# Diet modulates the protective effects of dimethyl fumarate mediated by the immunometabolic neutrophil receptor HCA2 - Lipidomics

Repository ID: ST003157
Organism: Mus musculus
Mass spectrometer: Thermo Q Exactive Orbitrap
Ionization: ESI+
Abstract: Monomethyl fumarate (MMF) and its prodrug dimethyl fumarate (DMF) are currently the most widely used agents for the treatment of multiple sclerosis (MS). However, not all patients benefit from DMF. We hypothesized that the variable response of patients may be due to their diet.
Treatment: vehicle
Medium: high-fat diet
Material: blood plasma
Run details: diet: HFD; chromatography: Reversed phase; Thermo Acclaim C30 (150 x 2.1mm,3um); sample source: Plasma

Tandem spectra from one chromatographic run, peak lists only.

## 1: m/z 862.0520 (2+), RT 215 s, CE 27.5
-----
'131.070': 29
'133.086': 319
'137.060': 34
'155.070': 19
'157.087': 14
'175.097': 16
'177.112': 95
'195.123': 17
'199.097': 18
'239.149': 19
'243.124': 14
'246.274': 10
'269.139': 11
'283.178': 32
'309.224': 16
'309.232': 13
'309.280': 999
'310.284': 30
'327.204': 15
'331.176': 16
'371.229': 26
'375.205': 19
'394.180': 12
'419.230': 22
'463.257': 17
'515.068': 16
'857.820': 14
'1196.494': 13
-----

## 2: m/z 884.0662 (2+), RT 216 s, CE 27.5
-----
'131.070': 27
'133.086': 276
'134.089': 17
'137.060': 32
'142.775': 12
'155.070': 33
'172.547': 10
'175.097': 15
'177.113': 91
'178.115': 17
'199.096': 17
'215.878': 11
'227.007': 11
'239.149': 19
'243.122': 20
'246.343': 10
'283.175': 20
'287.151': 12
'309.279': 999
'309.549': 14
'310.284': 179
'327.202': 26
'330.844': 14
'353.311': 14
'375.204': 20
'411.397': 16
'419.227': 22
-----

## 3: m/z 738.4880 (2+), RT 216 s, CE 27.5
-----
'111.045': 89
'113.060': 85
'121.102': 29
'130.086': 29
'131.071': 68
'133.086': 999
'137.060': 86
'151.097': 26
'155.071': 104
'157.087': 30
'175.097': 61
'177.113': 230
'195.123': 53
'199.098': 65
'221.139': 46
'239.150': 69
'243.124': 62
'283.176': 81
'283.265': 34
'287.148': 61
'309.280': 822
'327.204': 40
'331.177': 53
'371.228': 28
'375.202': 45
'415.255': 31
'419.230': 27
'463.256': 26
-----

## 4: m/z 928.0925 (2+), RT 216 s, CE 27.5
-----
'133.086': 293
'134.090': 31
'137.060': 27
'145.457': 23
'177.112': 105
'241.412': 29
'249.131': 27
'264.602': 34
'281.014': 33
'309.280': 999
'310.282': 193
'333.429': 35
'397.818': 40
'675.902': 51
'991.915': 47
'1272.625': 51
-----

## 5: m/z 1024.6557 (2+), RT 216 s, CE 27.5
-----
'177.112': 109
'189.468': 83
'219.605': 107
'299.390': 93
'309.280': 999
'356.705': 104
'388.975': 96
'408.787': 110
'496.173': 115
'558.674': 108
'597.004': 145
'616.334': 112
'667.225': 115
'703.545': 105
'794.420': 137
-----

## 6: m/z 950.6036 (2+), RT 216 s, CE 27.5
-----
'133.086': 246
'165.038': 60
'225.899': 62
'255.157': 69
'259.639': 82
'293.909': 68
'299.625': 84
'309.280': 999
'310.283': 138
'376.526': 102
'536.959': 96
'1030.332': 120
'1381.811': 126
'1808.418': 109
-----

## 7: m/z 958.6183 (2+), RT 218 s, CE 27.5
-----
'133.086': 310
'133.750': 11
'134.089': 13
'137.059': 13
'155.071': 17
'175.097': 19
'177.113': 107
'199.098': 13
'243.121': 17
'245.600': 15
'283.175': 19
'287.150': 18
'291.334': 16
'309.251': 11
'309.279': 999
'310.283': 169
'311.293': 25
'327.204': 21
'331.174': 19
'371.230': 17
'419.233': 27
'441.056': 16
'630.838': 21
'916.655': 21
'925.013': 19
-----

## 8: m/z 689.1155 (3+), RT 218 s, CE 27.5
-----
'177.112': 117
'221.139': 44
'221.978': 30
'265.166': 27
'283.176': 51
'295.301': 27
'309.279': 999
'310.283': 109
'327.200': 32
'351.332': 28
'371.229': 38
'410.061': 29
'468.318': 27
'1700.540': 46
-----

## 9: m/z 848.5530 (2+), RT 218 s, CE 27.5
-----
'131.070': 19
'133.086': 275
'137.060': 20
'151.096': 11
'155.070': 20
'175.097': 16
'177.113': 80
'195.124': 12
'199.097': 14
'221.138': 10
'239.149': 19
'243.124': 19
'283.176': 27
'287.149': 12
'309.251': 14
'309.279': 999
'310.283': 31
'327.203': 27
'331.177': 25
'375.203': 24
'419.230': 19
'463.257': 20
'507.282': 15
'551.308': 12
'1262.887': 11
-----

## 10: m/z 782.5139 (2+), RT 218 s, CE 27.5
-----
'111.045': 26
'113.059': 15
'121.101': 11
'131.071': 26
'133.086': 339
'135.117': 14
'137.060': 25
'155.071': 34
'175.096': 21
'177.113': 103
'195.123': 21
'199.097': 25
'221.139': 18
'239.149': 21
'243.123': 22
'265.253': 16
'283.176': 23
'287.150': 37
'309.280': 999
'310.283': 31
'327.202': 25
'331.176': 31
'353.309': 11
'371.227': 12
'375.202': 26
'419.229': 29
'463.256': 19
'507.282': 10
-----

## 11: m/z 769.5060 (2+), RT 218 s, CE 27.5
-----
'133.086': 325
'159.468': 37
'174.857': 34
'177.113': 110
'203.750': 35
'283.264': 999
'309.280': 96
'553.499': 37
'966.979': 36
'1047.659': 38
'1109.141': 54
-----

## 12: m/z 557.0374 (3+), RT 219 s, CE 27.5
-----
'135.514': 478
'148.671': 417
'158.231': 453
'164.512': 447
'375.897': 727
'446.850': 661
'1301.436': 999
-----

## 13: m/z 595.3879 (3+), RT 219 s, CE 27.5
-----
'133.086': 356
'177.113': 104
'180.588': 44
'184.075': 73
'289.098': 56
'309.280': 999
'310.284': 102
'335.131': 54
'582.133': 59
'1306.371': 78
-----

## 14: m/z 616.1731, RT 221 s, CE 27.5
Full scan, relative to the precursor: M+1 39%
-----
'61.907': 10
'89.060': 46
'91.950': 23
'91.955': 9
'107.869': 8
'133.087': 17
'192.009': 8
'227.751': 10
'242.154': 8
'309.282': 31
'557.166': 275
'616.179': 999
-----

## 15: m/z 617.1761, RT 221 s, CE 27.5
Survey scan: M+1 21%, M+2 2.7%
-----
'50.953': 7
'57.047': 8
'62.018': 14
'89.060': 10
'91.948': 11
'91.953': 16
'157.871': 9
'274.192': 9
'496.846': 12
'544.142': 10
'557.165': 22
'558.169': 282
'617.182': 999
-----

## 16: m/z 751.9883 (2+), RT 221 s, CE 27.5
-----
'109.029': 17
'109.065': 14
'109.102': 26
'111.044': 59
'113.060': 34
'117.091': 13
'121.101': 26
'131.071': 33
'133.086': 550
'135.117': 28
'137.060': 42
'155.071': 53
'157.087': 13
'175.097': 20
'177.113': 113
'195.124': 18
'199.096': 17
'221.139': 17
'239.150': 46
'243.123': 39
'265.254': 18
'283.176': 26
'287.150': 37
'309.280': 999
'310.282': 56
'331.175': 37
'375.201': 17
'419.227': 20
-----

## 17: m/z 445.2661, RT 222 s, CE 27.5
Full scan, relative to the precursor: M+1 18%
-----
'91.950': 883
'114.030': 153
'146.005': 140
'165.176': 152
'274.236': 162
'445.271': 999
-----

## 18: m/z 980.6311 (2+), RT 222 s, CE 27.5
-----
'155.795': 60
'177.113': 90
'192.005': 62
'243.239': 69
'309.280': 999
'323.844': 63
'758.953': 97
'1062.153': 93
'1091.996': 90
-----

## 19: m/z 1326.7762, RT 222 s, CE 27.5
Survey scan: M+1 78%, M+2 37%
-----
'91.952': 876
'104.107': 544
'107.913': 262
'120.851': 249
'133.087': 999
'137.050': 227
'160.021': 213
'162.156': 204
'236.841': 251
'309.279': 380
'552.279': 236
'602.772': 244
'841.124': 281
'1137.954': 248
-----

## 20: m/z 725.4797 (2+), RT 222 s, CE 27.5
-----
'124.760': 153
'132.055': 140
'133.086': 525
'149.634': 181
'153.085': 148
'206.085': 181
'283.264': 999
'309.282': 208
'387.731': 186
'479.782': 187
'565.704': 176
'745.853': 211
'1089.662': 182
-----

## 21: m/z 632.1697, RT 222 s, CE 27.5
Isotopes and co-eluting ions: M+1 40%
-----
'63.923': 196
'89.060': 249
'91.951': 363
'309.278': 309
'367.854': 233
'452.848': 253
'572.146': 327
'632.174': 999
-----

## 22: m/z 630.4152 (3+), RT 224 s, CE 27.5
-----
'132.553': 62
'133.086': 295
'146.551': 58
'177.112': 146
'178.530': 70
'182.840': 81
'309.280': 999
'310.283': 129
'451.202': 82
'481.902': 74
'603.175': 173
'613.155': 106
'1025.807': 105
-----

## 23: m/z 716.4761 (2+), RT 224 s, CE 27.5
-----
'99.044': 17
'109.101': 19
'111.044': 54
'113.060': 24
'131.071': 39
'133.086': 425
'135.118': 20
'137.060': 32
'155.071': 39
'175.097': 27
'177.113': 116
'184.074': 28
'195.125': 18
'199.097': 26
'201.113': 16
'221.139': 25
'239.150': 37
'243.123': 45
'265.253': 30
'283.176': 25
'287.150': 47
'309.280': 999
'310.282': 55
'327.202': 17
'331.175': 33
'375.203': 38
'419.227': 16
'1223.842': 17
-----

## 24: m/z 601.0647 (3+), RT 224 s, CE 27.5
-----
'133.086': 157
'155.010': 92
'173.020': 92
'184.074': 165
'250.147': 85
'261.038': 101
'309.281': 253
'317.064': 127
'335.076': 92
'341.306': 999
'533.341': 109
'554.750': 104
'567.911': 117
'1376.458': 115
-----

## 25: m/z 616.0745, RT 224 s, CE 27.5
-----
'61.904': 22
'61.907': 47
'69.070': 23
'87.045': 27
'89.060': 76
'91.949': 46
'91.954': 43
'133.087': 47
'261.222': 21
'270.203': 24
'309.281': 51
'433.511': 25
'498.144': 25
'543.150': 30
'557.165': 999
-----

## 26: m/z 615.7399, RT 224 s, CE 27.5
-----
'61.907': 38
'89.060': 126
'91.949': 81
'94.918': 47
'133.086': 138
'204.878': 47
'250.186': 47
'275.135': 48
'309.281': 124
'557.165': 999
-----

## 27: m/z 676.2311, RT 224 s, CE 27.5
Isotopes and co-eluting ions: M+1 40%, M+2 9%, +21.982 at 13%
-----
'91.951': 18
'184.075': 14
'557.166': 107
'616.179': 999
'657.207': 17
-----

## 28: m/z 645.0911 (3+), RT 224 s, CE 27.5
-----
'133.086': 48
'153.602': 11
'173.036': 12
'177.112': 10
'237.642': 11
'286.991': 363
'309.280': 131
'310.283': 31
'399.001': 15
'465.237': 999
'988.732': 16
-----

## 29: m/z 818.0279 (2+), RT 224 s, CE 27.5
-----
'129.778': 15
'130.838': 13
'131.071': 30
'133.086': 332
'134.090': 36
'139.397': 15
'143.544': 18
'148.005': 13
'155.071': 37
'173.261': 16
'177.113': 95
'195.124': 21
'206.449': 21
'239.151': 26
'243.125': 19
'269.141': 25
'282.266': 19
'283.178': 38
'309.280': 999
'309.314': 45
'310.283': 196
'331.177': 32
'717.266': 24
'1356.031': 28
-----

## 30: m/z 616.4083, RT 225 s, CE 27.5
-----
'59.981': 16
'61.907': 57
'70.104': 19
'89.060': 57
'91.952': 31
'133.087': 47
'498.149': 41
'543.151': 30
'557.165': 999
-----

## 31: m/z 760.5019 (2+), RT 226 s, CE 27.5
-----
'109.101': 15
'111.044': 34
'111.117': 13
'113.060': 22
'121.102': 19
'123.117': 14
'131.070': 28
'133.086': 379
'137.060': 27
'151.097': 11
'155.070': 33
'175.097': 19
'177.112': 100
'184.074': 20
'195.124': 25
'199.098': 20
'221.139': 14
'239.150': 23
'243.123': 29
'265.254': 17
'283.176': 25
'287.150': 29
'309.279': 999
'310.283': 58
'327.203': 11
'331.178': 37
'375.202': 22
'419.229': 19
-----

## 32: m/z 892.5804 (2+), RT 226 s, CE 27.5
-----
'131.071': 29
'133.086': 281
'135.117': 12
'137.060': 17
'137.340': 15
'146.864': 14
'146.877': 13
'177.112': 94
'221.138': 22
'233.037': 17
'239.149': 26
'243.125': 27
'283.177': 42
'287.150': 27
'287.567': 18
'287.997': 18
'309.280': 999
'310.283': 170
'327.203': 22
'419.230': 29
'469.679': 21
'471.158': 19
'531.126': 23
'542.580': 20
'877.186': 24
'1170.469': 25
'1314.309': 26
-----

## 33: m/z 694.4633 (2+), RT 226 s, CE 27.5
-----
'97.101': 28
'111.045': 37
'115.283': 25
'118.913': 23
'133.086': 463
'137.060': 37
'155.071': 46
'175.096': 30
'177.113': 117
'184.074': 76
'194.162': 26
'195.122': 33
'199.097': 37
'218.664': 25
'239.149': 29
'279.771': 28
'283.176': 50
'287.150': 47
'309.279': 999
'310.283': 34
'320.833': 30
'330.273': 25
'375.201': 36
'579.653': 28
'1064.325': 30
-----

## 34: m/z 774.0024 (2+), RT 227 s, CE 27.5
-----
'111.045': 25
'113.060': 18
'131.070': 36
'133.086': 321
'134.089': 27
'137.059': 36
'155.071': 26
'175.096': 34
'177.113': 121
'184.073': 20
'239.150': 35
'243.123': 31
'253.991': 25
'277.175': 20
'283.178': 47
'302.925': 24
'309.280': 999
'310.282': 167
'322.961': 24
'327.202': 28
'331.177': 38
'375.200': 29
'401.173': 24
'609.266': 25
'683.258': 33
'778.280': 42
'1061.916': 35
'1216.448': 33
-----

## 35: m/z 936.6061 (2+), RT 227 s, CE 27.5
-----
'133.086': 389
'133.094': 55
'153.264': 59
'175.603': 70
'177.113': 137
'239.576': 79
'254.580': 73
'283.122': 74
'309.280': 999
'310.284': 88
'398.459': 82
'400.408': 86
'546.151': 88
'1014.161': 127
'1159.198': 106
'1479.277': 105
'1677.665': 119
-----

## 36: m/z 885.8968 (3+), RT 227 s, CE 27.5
-----
'229.262': 96
'273.259': 120
'309.280': 369
'311.295': 999
'312.301': 199
'379.866': 105
'383.631': 126
'895.042': 157
-----

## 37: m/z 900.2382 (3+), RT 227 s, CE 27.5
-----
'242.128': 104
'245.033': 115
'309.282': 213
'311.295': 999
'704.482': 129
'949.793': 177
'1276.281': 146
'1325.808': 152
'1636.701': 169
'2453.820': 180
-----

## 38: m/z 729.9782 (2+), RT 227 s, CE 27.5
-----
'111.044': 57
'113.060': 33
'121.102': 25
'131.070': 37
'133.086': 502
'134.089': 29
'135.117': 27
'137.060': 34
'155.071': 48
'175.097': 23
'175.659': 23
'177.113': 120
'184.074': 197
'195.123': 43
'239.149': 38
'243.122': 50
'254.396': 26
'287.150': 39
'309.280': 999
'310.282': 248
'311.295': 43
'319.623': 25
'331.176': 29
'419.231': 29
'465.235': 38
'517.962': 28
'1193.077': 25
-----

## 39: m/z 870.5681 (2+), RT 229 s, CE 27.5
-----
'131.071': 33
'133.086': 417
'134.089': 24
'135.117': 23
'137.060': 41
'155.070': 49
'175.097': 30
'177.113': 165
'184.074': 118
'239.149': 30
'283.176': 29
'287.151': 37
'290.292': 24
'295.092': 26
'309.279': 999
'310.283': 181
'311.295': 226
'312.300': 37
'327.202': 30
'331.179': 28
'371.227': 39
'375.206': 32
'380.167': 30
'419.231': 27
'463.257': 31
'548.482': 26
'1269.166': 31
'1401.408': 36
-----

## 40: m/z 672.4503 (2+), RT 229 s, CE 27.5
-----
'92.886': 38
'96.092': 45
'98.984': 55
'101.064': 43
'105.166': 36
'133.087': 214
'146.982': 148
'152.685': 38
'154.121': 45
'177.113': 50
'184.074': 170
'211.793': 43
'309.279': 353
'460.598': 46
'467.371': 68
'487.280': 121
'489.356': 999
'546.351': 73
'590.498': 49
'613.349': 434
'1216.721': 48
-----

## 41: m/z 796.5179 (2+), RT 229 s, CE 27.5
-----
'111.044': 53
'111.685': 41
'130.946': 39
'133.086': 437
'166.680': 45
'177.112': 138
'309.279': 999
'310.284': 205
'362.855': 64
'392.553': 64
'419.232': 62
'444.545': 65
'459.160': 60
'736.010': 85
'1515.820': 90
-----

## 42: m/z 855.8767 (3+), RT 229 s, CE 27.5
-----
'176.300': 75
'177.113': 256
'183.258': 92
'205.104': 77
'309.281': 285
'311.294': 999
'312.298': 224
'341.783': 115
'406.935': 121
'446.616': 113
'497.125': 115
'597.346': 130
'683.271': 139
'1621.125': 167
-----

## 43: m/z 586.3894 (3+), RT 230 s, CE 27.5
-----
'129.077': 402
'131.903': 367
'150.802': 487
'181.193': 462
'260.202': 651
'378.746': 556
'1266.971': 999
'1269.721': 828
'1475.151': 861
-----

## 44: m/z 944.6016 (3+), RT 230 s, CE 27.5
-----
'309.280': 508
'311.296': 999
'487.282': 779
'546.357': 724
-----

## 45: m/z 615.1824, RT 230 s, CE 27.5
-----
'86.097': 248
'91.953': 339
'146.982': 999
'147.986': 99
'201.167': 129
'342.308': 203
'487.281': 210
'488.285': 897
'547.357': 458
'615.186': 658
-----

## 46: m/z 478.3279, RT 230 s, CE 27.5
-----
'84.889': 235
'86.097': 411
'91.952': 999
'138.864': 211
'155.888': 228
'186.892': 229
'249.819': 234
'330.072': 268
'346.079': 225
'347.992': 223
-----

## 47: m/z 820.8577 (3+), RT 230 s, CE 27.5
-----
'172.044': 257
'191.749': 306
'212.726': 272
'273.798': 308
'297.279': 578
'309.281': 781
'311.294': 999
'346.721': 346
'367.607': 339
'377.896': 362
'423.769': 476
'701.236': 418
-----

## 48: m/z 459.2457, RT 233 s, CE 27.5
-----
'91.950': 432
'91.954': 379
'146.982': 613
'313.277': 520
'428.846': 339
'459.250': 999
-----

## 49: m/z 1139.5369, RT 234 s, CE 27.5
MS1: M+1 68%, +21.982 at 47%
-----
'86.097': 96
'91.952': 20
'104.107': 44
'146.982': 70
'180.901': 10
'302.871': 11
'341.305': 18
'487.281': 85
'488.285': 52
'489.287': 22
'546.357': 61
'547.361': 60
'548.360': 35
'557.172': 12
'612.379': 13
'616.179': 999
'616.261': 12
'616.285': 18
'657.204': 29
'878.956': 13
'1139.531': 21
-----

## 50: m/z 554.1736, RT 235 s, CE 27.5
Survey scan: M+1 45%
-----
'90.053': 170
'91.951': 999
'104.107': 466
'159.088': 181
'184.074': 390
'309.282': 240
'338.304': 214
-----

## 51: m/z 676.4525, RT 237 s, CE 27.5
-----
'53.025': 21
'86.097': 40
'89.060': 44
'91.948': 24
'91.953': 102
'112.908': 22
'158.093': 26
'184.074': 999
'557.162': 77
'616.179': 610
-----
